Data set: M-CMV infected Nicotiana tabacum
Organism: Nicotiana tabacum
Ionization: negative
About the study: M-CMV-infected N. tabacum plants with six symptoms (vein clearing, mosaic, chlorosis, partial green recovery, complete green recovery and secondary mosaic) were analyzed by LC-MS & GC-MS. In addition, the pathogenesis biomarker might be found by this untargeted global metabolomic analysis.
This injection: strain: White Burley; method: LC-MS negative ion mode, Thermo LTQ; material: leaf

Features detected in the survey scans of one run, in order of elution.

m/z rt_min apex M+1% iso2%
496.5 5.71 1.3e3 - -
564.0 5.72 6.8e3 - -
367.5 5.72 6.2e3 - -
655.4 5.72 4.6e3 - -
652.7 5.72 4.0e3 - -
611.1 5.72 2.9e3 - -
926.2 5.72 2.8e3 - -
390.2 5.72 2.6e3 - -
850.5 5.72 2.6e3 - -
614.6 5.72 2.5e3 - -
369.6 5.72 2.3e3 - -
814.4 5.72 1.8e3 - -
928.0 5.72 1.5e3 - -
221.2 5.72 1.3e3 - -
655.7 5.73 6.0e3 - -
720.7 5.73 4.6e3 - -
610.6 5.73 4.4e3 - -
393.5 5.73 4.3e3 - -
839.6 5.73 3.9e3 - -
695.9 5.73 3.9e3 - -
670.7 5.73 3.2e3 - -
687.9 5.73 3.1e3 - -
623.6 5.73 2.4e3 - -
755.0 5.73 1.9e3 - -
493.6 5.73 1.1e3 - -
717.0 5.73 5.7e3 - -
870.4 5.73 4.8e3 - -
697.4 5.73 4.1e3 - -
892.6 5.73 2.4e3 - -
376.3 5.73 2.0e3 - -
200.3 5.73 1.3e3 - -
932.9 5.73 1.3e3 - -
608.2 5.74 6.0e3 - -
693.0 5.74 4.1e3 - -
643.8 5.74 3.7e3 - -
615.8 5.74 3.2e3 - -
588.8 5.74 2.3e3 - -
773.0 5.74 2.3e3 - -
264.4 5.74 2.2e3 - -
618.0 5.75 6.5e3 - -
653.6 5.75 6.3e3 - -
419.6 5.75 5.3e3 - -
826.4 5.75 4.7e3 - -
811.8 5.75 4.7e3 - -
696.9 5.75 4.4e3 - -
691.0 5.75 3.2e3 - -
182.1 5.75 2.6e3 - -
385.4 5.75 2.5e3 - -
753.7 5.75 2.4e3 - -
462.6 5.75 2.1e3 - -
301.2 5.75 2.0e3 - -
802.1 5.75 1.9e3 - -
387.4 5.75 1.8e3 - -
943.2 5.75 1.5e3 - -
407.1 5.75 5.2e3 - -
666.0 5.75 5.2e3 - -
654.7 5.75 5.1e3 - -
233.3 5.75 4.5e3 - -
683.1 5.75 4.3e3 - -
316.2 5.75 3.9e3 - -
678.0 5.75 3.7e3 - -
280.5 5.75 3.7e3 - -
767.7 5.75 3.5e3 - -
641.6 5.75 3.0e3 - -
174.1 5.75 2.5e3 - -
908.3 5.75 1.8e3 - -
94.0 5.75 1.7e3 - -
421.6 5.75 1.3e3 - -
310.8 5.76 3.1e3 - -
929.9 5.76 1.4e3 - -
851.5 5.76 1.3e3 - -
188.1 5.76 8.1e2 - -
796.5 5.77 3.6e3 - -
550.6 5.77 2.2e3 - -
942.6 5.77 1.4e3 - -
595.6 5.78 4.5e3 - -
412.1 5.78 4.0e3 - -
525.5 5.78 2.8e3 - -
907.3 5.78 2.3e3 - -
611.3 5.78 2.2e3 - -
671.6 5.78 2.1e3 - -
931.8 5.78 1.9e3 - -
782.6 5.78 1.8e3 - -
606.1 5.78 5.5e3 - -
724.6 5.78 4.8e3 - -
545.6 5.78 3.8e3 - -
890.1 5.78 3.8e3 - -
371.3 5.78 3.6e3 - -
407.7 5.78 3.4e3 - -
939.9 5.78 3.3e3 49 -
937.2 5.78 3.2e3 - -
964.0 5.78 3.0e3 - -
627.6 5.78 2.5e3 - -
705.5 5.78 1.8e3 - -
211.3 5.78 1.5e3 - -
721.7 5.79 6.2e3 - -
544.4 5.79 6.1e3 - -
402.3 5.79 5.6e3 - -
938.1 5.79 5.0e3 - -
905.8 5.79 5.0e3 - -
837.7 5.79 4.0e3 - -
913.6 5.79 3.7e3 - -
415.4 5.79 2.9e3 - -
489.2 5.79 2.2e3 - -
303.4 5.79 2.0e3 - -
526.5 5.79 1.9e3 - -
865.8 5.80 6.7e3 - -
538.7 5.80 6.1e3 - -
876.8 5.80 6.0e3 - -
747.9 5.80 4.8e3 - -
394.3 5.80 3.8e3 - -
822.6 5.80 3.6e3 - -
854.6 5.80 3.2e3 - -
395.2 5.80 3.5e3 - -
604.1 5.80 3.3e3 - -
725.8 5.80 2.9e3 - -
376.3 5.80 1.7e3 - -
249.3 5.80 1.5e3 - -
730.8 5.81 4.4e3 - -
732.8 5.81 3.9e3 - -
424.6 5.81 3.7e3 - -
811.6 5.81 3.0e3 - -
625.0 5.81 2.5e3 - -
168.2 5.81 2.2e3 - -
769.9 5.81 1.9e3 - -
301.0 5.82 5.3e3 - -
730.6 5.82 4.0e3 - -
605.1 5.82 3.7e3 - -
752.6 5.82 3.6e3 - -
850.2 5.82 2.6e3 - -
816.3 5.82 2.6e3 - -
904.1 5.82 2.4e3 - -
88.2 5.82 2.3e3 - -
624.1 5.82 2.0e3 - -
704.7 5.82 1.8e3 - -
583.0 5.82 1.6e3 - -
956.8 5.82 1.1e3 - -
653.8 5.82 5.8e3 - -
602.0 5.82 5.4e3 - -
870.4 5.82 3.7e3 - -
505.7 5.82 3.6e3 - -
190.6 5.82 2.4e3 - -
703.9 5.82 2.2e3 - -
267.3 5.82 2.1e3 - -
800.2 5.82 2.0e3 - -
852.2 5.82 1.9e3 - -
804.3 5.83 6.1e3 - -
686.4 5.83 3.9e3 - -
630.1 5.83 3.8e3 - -
615.4 5.83 3.1e3 - -
943.1 5.83 3.0e3 - -
930.8 5.83 2.8e3 - -
904.8 5.83 2.5e3 - -
628.6 5.83 1.9e3 - -
326.4 5.83 1.8e3 - -
368.7 5.83 1.4e3 - -
927.2 5.83 1.1e3 - -
849.3 5.84 6.6e3 - -
678.8 5.84 4.1e3 - -
683.0 5.84 3.6e3 - -
642.1 5.84 2.7e3 - -
393.5 5.84 2.4e3 - -
892.1 5.84 2.3e3 - -
627.4 5.84 2.2e3 - -
130.1 5.84 2.1e3 - -
824.4 5.84 1.6e3 - -
551.7 5.84 1.6e3 - -
932.6 5.84 1.6e3 - -
415.1 5.84 1.2e3 - -
321.3 5.84 1.1e3 - -
715.7 5.85 4.6e3 - -
731.8 5.85 4.5e3 - -
603.1 5.85 4.3e3 - -
829.3 5.85 3.3e3 - -
611.0 5.85 2.9e3 - -
457.4 5.85 2.3e3 - -
577.0 5.85 1.9e3 - -
181.1 5.85 1.7e3 - -
869.4 5.86 4.9e3 - -
105.9 5.86 4.3e3 - -
354.2 5.86 3.4e3 - -
901.7 5.86 3.2e3 - -
689.6 5.86 3.1e3 - -
201.2 5.86 1.5e3 - -
340.5 5.86 1.5e3 - -
905.4 5.86 1.5e3 - -
434.5 5.86 1.3e3 - -
884.4 5.86 5.6e3 - -
228.6 5.86 2.4e3 - -
381.4 5.86 2.3e3 - -
600.0 5.86 2.2e3 - -
721.6 5.86 2.1e3 - -
712.5 5.86 1.6e3 - -
383.3 5.87 3.6e3 - -
175.1 5.87 2.6e3 - -
737.6 5.87 2.2e3 - -
243.2 5.87 2.2e3 - -
781.6 5.87 2.2e3 - -
270.5 5.87 1.6e3 - -
315.2 5.87 1.4e3 - -
509.5 5.87 1.3e3 - -
894.7 5.87 1.1e3 - -
307.4 5.87 9.3e2 - -
807.3 5.88 6.6e3 - -
680.4 5.88 6.2e3 - -
723.7 5.88 6.0e3 58 -
744.1 5.88 5.2e3 - -
655.6 5.88 4.0e3 - -
507.5 5.88 3.7e3 - -
871.4 5.88 3.6e3 - -
810.3 5.88 3.5e3 - -
656.7 5.88 3.2e3 - -
679.5 5.88 3.2e3 - -
773.0 5.88 3.0e3 - -
623.7 5.88 2.9e3 - -
707.6 5.88 2.7e3 - -
698.9 5.88 2.6e3 - -
395.7 5.88 2.6e3 - -
854.8 5.88 2.6e3 - -
522.7 5.88 2.1e3 - -
409.7 5.88 1.8e3 - -
705.6 5.88 1.5e3 - -
116.0 5.88 1.4e3 - -
583.7 5.88 8.8e2 - -
328.7 5.88 5.5e3 - -
781.3 5.88 3.0e3 - -
641.7 5.89 3.3e3 - -
830.2 5.89 3.1e3 - -
388.5 5.89 2.5e3 - -
692.7 5.89 2.3e3 - -
443.3 5.89 2.0e3 - -
643.7 5.89 1.8e3 - -
432.7 5.89 1.6e3 - -
594.5 5.89 1.4e3 - -
488.7 5.89 1.1e3 - -
343.4 5.90 3.9e3 - -
596.3 5.90 3.1e3 - -
604.3 5.90 2.0e3 - -
323.4 5.90 1.8e3 - -
425.6 5.90 1.8e3 - -
451.7 5.90 1.6e3 - -
826.0 5.90 1.5e3 - -
737.1 5.90 1.4e3 - -
386.5 5.90 1.2e3 - -
154.1 5.90 1.1e3 - -
729.7 5.91 6.5e3 - -
624.1 5.91 2.9e3 - -
788.5 5.91 2.2e3 - -
811.9 5.91 2.1e3 - -
685.0 5.91 2.0e3 - -
798.9 5.91 1.5e3 - -
918.3 5.91 1.1e3 - -
694.8 5.91 5.9e3 - -
716.6 5.91 4.0e3 - -
689.9 5.91 3.1e3 - -
370.8 5.91 2.6e3 - -
737.9 5.91 1.7e3 - -
421.4 5.91 1.6e3 - -
735.7 5.91 1.5e3 - -
782.6 5.92 1.5e3 - -
796.6 5.92 1.4e3 - -
200.2 5.92 1.3e3 - -
555.6 5.93 5.6e3 - -
374.2 5.93 3.7e3 - -
753.6 5.93 2.9e3 75 -
539.7 5.93 2.3e3 - -
114.1 5.93 2.0e3 - -
361.5 5.93 1.9e3 - -
197.2 5.93 1.5e3 - -
415.4 5.93 1.3e3 - -
595.3 5.93 4.9e3 - -
369.5 5.93 4.1e3 - -
828.4 5.93 3.8e3 - -
598.3 5.93 2.6e3 - -
670.5 5.93 2.6e3 - -
383.0 5.93 2.4e3 - -
228.3 5.93 1.8e3 - -
298.4 5.93 1.7e3 - -
533.8 5.93 7.9e2 - -
354.3 5.94 4.9e3 - -
666.6 5.94 4.8e3 - -
714.7 5.94 4.4e3 - -
327.4 5.94 4.3e3 - -
507.6 5.94 3.9e3 - -
371.4 5.94 3.2e3 - -
708.8 5.94 2.9e3 - -
877.9 5.94 2.8e3 - -
787.6 5.94 2.7e3 - -
854.2 5.94 2.2e3 - -
755.6 5.94 1.9e3 - -
141.0 5.94 1.8e3 - -
554.6 5.94 1.8e3 - -
215.2 5.94 1.6e3 - -
580.6 5.94 1.4e3 - -
426.7 5.94 7.7e2 - -
883.2 5.95 5.9e3 - -
692.1 5.95 4.3e3 - -
506.3 5.95 4.1e3 - -
677.8 5.95 3.8e3 - -
495.5 5.95 3.1e3 - -
494.6 5.95 2.9e3 - -
690.3 5.95 2.5e3 - -
128.1 5.95 2.3e3 - -
294.3 5.95 1.8e3 - -
583.8 5.95 1.1e3 - -
711.6 5.96 3.9e3 - -
464.5 5.96 3.5e3 - -
411.5 5.96 2.9e3 - -
132.2 5.96 2.7e3 - -
837.6 5.96 2.7e3 - -
462.8 5.96 2.2e3 - -
840.9 5.96 2.2e3 - -
523.7 5.96 2.2e3 - -
902.2 5.96 2.0e3 - -
340.8 5.96 1.9e3 - -
814.0 5.96 1.8e3 - -
94.1 5.96 1.6e3 - -
907.0 5.96 1.2e3 - -
172.4 5.96 4.1e3 - -
409.7 5.96 3.9e3 - -
682.7 5.96 3.2e3 66 -
671.7 5.96 3.0e3 - -
407.5 5.97 5.2e3 - -
669.6 5.97 4.4e3 - -
706.8 5.97 1.9e3 - -
301.3 5.97 1.9e3 - -
943.9 5.97 1.5e3 - -
535.3 5.97 1.5e3 - -
896.2 5.97 9.6e2 - -
595.0 5.98 5.1e3 - -
395.6 5.98 4.5e3 - -
358.3 5.98 3.7e3 - -
443.5 5.98 3.2e3 - -
280.5 5.98 3.0e3 - -
182.2 5.98 2.1e3 - -
891.4 5.98 2.1e3 - -
735.1 5.98 1.7e3 - -
198.3 5.98 1.4e3 - -
829.6 5.99 4.4e3 - -
652.7 5.99 3.1e3 - -
597.1 5.99 2.7e3 - -
393.4 5.99 2.1e3 - -
581.7 5.99 1.3e3 - -
690.7 5.99 4.4e3 - -
697.3 5.99 2.4e3 - -
522.7 5.99 9.3e2 - -
618.1 6.00 5.8e3 - -
775.9 6.00 4.6e3 - -
678.8 6.00 3.7e3 - -
155.1 6.00 3.6e3 - -
579.7 6.00 2.8e3 - -
692.9 6.00 2.4e3 - -
507.8 6.00 2.3e3 - -
913.9 6.00 2.1e3 - -
757.5 6.00 1.6e3 - -
629.8 6.00 1.5e3 - -
683.0 6.01 3.4e3 - -
632.0 6.01 3.0e3 - -
226.3 6.01 2.3e3 - -
824.5 6.01 1.4e3 - -
249.3 6.01 1.0e3 - -
665.7 6.01 4.8e3 - -
591.8 6.01 4.4e3 - -
595.5 6.01 3.7e3 - -
104.0 6.01 3.3e3 - -
695.7 6.01 3.0e3 - -
657.5 6.01 3.0e3 - -
850.4 6.01 2.9e3 44 -
696.7 6.01 2.4e3 - -
314.6 6.01 2.3e3 - -
697.6 6.01 2.2e3 - -
687.6 6.01 2.0e3 - -
721.9 6.01 1.9e3 - -
962.0 6.01 1.1e3 - -
865.5 6.02 6.5e3 - -
437.6 6.02 4.3e3 - -
563.7 6.02 4.1e3 - -
352.6 6.02 3.4e3 - -
313.3 6.02 3.0e3 - -
771.8 6.02 2.9e3 - -
546.9 6.02 2.6e3 - -
390.5 6.02 2.3e3 - -
542.1 6.02 2.1e3 - -
721.7 6.02 1.7e3 - -
597.8 6.02 1.6e3 - -
852.5 6.02 1.1e3 - -
107.9 6.02 1.0e3 - -
527.7 6.03 3.1e3 47 -
479.6 6.03 2.6e3 - -
756.8 6.03 2.2e3 - -
767.5 6.03 1.9e3 - -
235.2 6.03 1.5e3 - -
502.8 6.03 1.2e3 - -
654.2 6.04 5.2e3 - -
772.7 6.04 3.9e3 - -
701.8 6.04 3.1e3 - -
692.5 6.04 2.7e3 - -
915.8 6.04 2.6e3 - -
409.2 6.04 2.5e3 - -
464.9 6.04 2.1e3 - -
